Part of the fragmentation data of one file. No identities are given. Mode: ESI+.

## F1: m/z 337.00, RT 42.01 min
major (> 20 %) at m/z 315.000 / 332.000 / 333.001 / 337.000.
moderate (5–20 %) at m/z 316.000 / 334.032.
minor (≤ 5 %) at m/z 231.024.
